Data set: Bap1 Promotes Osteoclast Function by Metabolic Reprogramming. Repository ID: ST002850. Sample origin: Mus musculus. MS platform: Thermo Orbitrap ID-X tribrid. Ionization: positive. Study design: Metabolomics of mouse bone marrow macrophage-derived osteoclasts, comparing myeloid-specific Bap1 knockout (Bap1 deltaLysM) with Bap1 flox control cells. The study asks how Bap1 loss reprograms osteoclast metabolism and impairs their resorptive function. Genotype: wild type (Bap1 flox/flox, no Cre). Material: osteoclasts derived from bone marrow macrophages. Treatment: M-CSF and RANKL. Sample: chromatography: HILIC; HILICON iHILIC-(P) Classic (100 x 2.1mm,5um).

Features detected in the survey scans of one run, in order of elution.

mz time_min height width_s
121.028 4.96 1.4e5 10
643.281 4.96 1.3e5 9
976.447 4.96 1.1e5 9
197.044 4.96 9.0e4 12
505.280 4.96 8.7e4 9
250.092 4.96 6.6e4 12
414.087 4.96 6.6e4 10
151.039 4.96 6.4e4 10
348.069 4.96 6.0e4 12
196.061 4.96 5.0e4 9
179.034 4.96 4.8e4 10
310.103 4.96 4.4e4 9
262.129 4.96 3.9e4 7
391.234 4.96 3.9e4 9
413.177 4.96 3.5e4 12
677.744 4.96 3.4e4 14
473.272 4.96 3.4e4 7
705.345 4.96 3.0e4 9
713.324 4.96 2.8e4 17
336.110 4.96 2.6e4 15
274.104 4.96 2.3e4 7
178.050 4.96 2.3e4 10
298.097 4.96 1.9e4 37
68.523 4.96 1.7e4 10
77.528 4.96 1.7e4 10
125.090 4.96 1.5e4 23
557.340 4.99 1.1e5 9
173.478 4.99 1.0e5 23
400.227 4.99 6.1e4 12
143.082 4.99 5.7e4 9
798.738 4.99 5.4e4 12
672.721 4.99 4.7e4 7
581.286 4.99 4.5e4 7
605.388 4.99 4.4e4 14
430.277 4.99 4.4e4 17
215.055 4.99 4.2e4 16
190.107 4.99 3.0e4 47
412.735 4.99 2.0e4 7
627.205 4.99 1.9e4 7
101.060 4.99 1.7e4 37
501.314 4.99 1.7e4 7
123.067 4.99 1.5e4 12
111.080 4.99 1.3e4 9
136.039 4.99 1.2e4 12
229.155 5.02 1.2e5 12
654.357 5.02 3.8e4 15
399.235 5.02 3.2e4 10
403.230 5.02 2.6e4 33
147.022 5.05 1.5e5 10
147.044 5.05 1.3e5 10
460.277 5.05 7.3e4 17
361.221 5.05 6.2e4 10
876.430 5.05 5.2e4 7
531.325 5.05 4.7e4 12
587.315 5.05 4.6e4 10
121.065 5.05 3.2e4 9
372.142 5.05 2.7e4 7
122.071 5.05 2.6e4 49
338.342 5.05 1.7e4 9
158.092 5.05 1.4e4 7
109.065 5.05 1.3e4 17
163.109 5.08 1.5e5 9
102.091 5.08 1.4e5 10
391.212 5.08 1.3e5 12
103.039 5.08 1.3e5 9
614.387 5.08 1.3e5 12
95.049 5.08 1.3e5 10
815.461 5.08 6.4e4 9
334.161 5.08 4.4e4 9
957.889 5.08 3.9e4 10
101.017 5.08 3.8e4 14
362.102 5.08 3.6e4 9
126.091 5.08 2.4e4 7
227.103 5.08 2.4e4 26
276.196 5.08 1.7e4 64
159.113 5.08 1.6e4 28
213.095 5.08 1.4e4 38
331.234 5.10 1.5e5 14
302.207 5.10 1.0e5 10
173.479 5.10 9.3e4 16
162.119 5.10 7.6e4 14
162.120 5.10 7.3e4 10
182.080 5.10 7.2e4 10
162.123 5.10 3.9e4 12
447.172 5.10 3.6e4 5
486.303 5.10 3.5e4 15
829.442 5.10 2.4e4 9
151.087 5.10 2.4e4 43
174.077 5.10 2.2e4 37
345.214 5.10 1.7e4 19
134.071 5.10 1.6e4 19
857.763 5.10 1.4e4 14
75.055 5.10 1.3e4 38
542.330 5.13 1.4e5 9
472.290 5.13 1.2e5 14
389.251 5.13 6.7e4 19
613.151 5.13 4.3e4 9
738.864 5.13 4.0e4 7
433.748 5.13 3.8e4 10
691.352 5.13 3.7e4 12
679.370 5.13 3.3e4 9
239.139 5.13 3.3e4 19
224.992 5.13 3.2e4 7
731.412 5.13 3.2e4 7
798.407 5.13 2.9e4 14
84.081 5.13 2.8e4 10
582.325 5.13 2.6e4 10
432.281 5.13 2.5e4 16
670.878 5.13 2.4e4 12
685.424 5.13 2.4e4 7
85.028 5.13 1.6e4 12
297.684 5.13 1.5e4 10
450.750 5.16 9.2e4 12
348.179 5.16 8.3e4 10
678.291 5.16 8.0e4 10
472.923 5.16 6.2e4 9
438.908 5.16 5.5e4 10
231.098 5.16 5.3e4 17
423.237 5.16 4.3e4 9
569.864 5.16 3.8e4 9
446.225 5.16 3.6e4 9
573.299 5.16 3.3e4 9
456.257 5.16 3.2e4 10
610.912 5.16 3.1e4 10
361.245 5.16 3.1e4 17
306.941 5.16 3.0e4 12
432.223 5.16 2.3e4 9
516.930 5.16 2.0e4 9
478.266 5.16 1.2e4 10
105.074 5.16 1.0e4 12
149.027 5.19 5.3e4 12
400.923 5.19 5.1e4 12
677.243 5.19 4.3e4 9
662.318 5.19 4.2e4 9
375.224 5.19 3.1e4 16
344.926 5.19 3.0e4 14
456.963 5.19 2.6e4 9
865.979 5.19 2.6e4 9
626.872 5.19 2.2e4 7
418.726 5.19 1.9e4 12
416.287 5.19 1.5e4 9
102.055 5.19 8.7e3 12
194.085 5.22 9.3e4 40
533.330 5.22 9.1e4 9
348.070 5.22 8.7e4 9
87.044 5.22 4.1e4 9
191.048 5.22 4.1e4 10
456.293 5.22 4.0e4 10
450.263 5.22 3.6e4 7
397.223 5.22 3.3e4 12
395.732 5.22 3.3e4 7
228.196 5.22 3.1e4 36
428.287 5.22 3.0e4 14
233.113 5.22 2.9e4 19
414.874 5.22 2.8e4 9
779.227 5.22 2.7e4 9
733.428 5.22 2.4e4 14
836.429 5.22 2.4e4 7
186.222 5.22 2.3e4 10
488.283 5.22 2.3e4 17
414.539 5.22 2.1e4 9
382.208 5.22 2.0e4 9
96.044 5.22 2.0e4 12
114.055 5.22 1.9e4 12
460.287 5.22 1.9e4 21
899.519 5.22 1.9e4 7
107.060 5.22 1.8e4 16
152.082 5.22 1.8e4 35
147.114 5.22 1.6e4 10
166.086 5.22 1.6e4 36
121.101 5.22 1.6e4 12
517.309 5.22 1.5e4 12
343.203 5.22 1.5e4 19
274.176 5.22 1.5e4 16
248.032 5.22 1.5e4 16
935.676 5.22 1.4e4 9
108.068 5.22 1.2e4 10
458.297 5.22 1.1e4 12
153.091 5.22 1.0e4 9
503.319 5.25 1.2e5 10
144.102 5.25 1.1e5 10
509.254 5.25 6.0e4 9
559.303 5.25 4.9e4 17
342.166 5.25 4.8e4 14
370.092 5.25 3.4e4 9
935.271 5.25 3.3e4 5
935.473 5.25 3.2e4 7
400.244 5.25 3.2e4 40
194.139 5.25 3.0e4 24
535.266 5.25 2.9e4 9
132.066 5.25 2.5e4 16
189.087 5.25 2.3e4 7
515.318 5.25 2.2e4 12
365.207 5.25 2.0e4 33
416.251 5.25 1.9e4 12
586.356 5.25 1.8e4 16
547.802 5.25 1.4e4 10
118.088 5.25 9.5e3 14
104.071 5.28 1.6e5 21
403.212 5.28 8.1e4 11
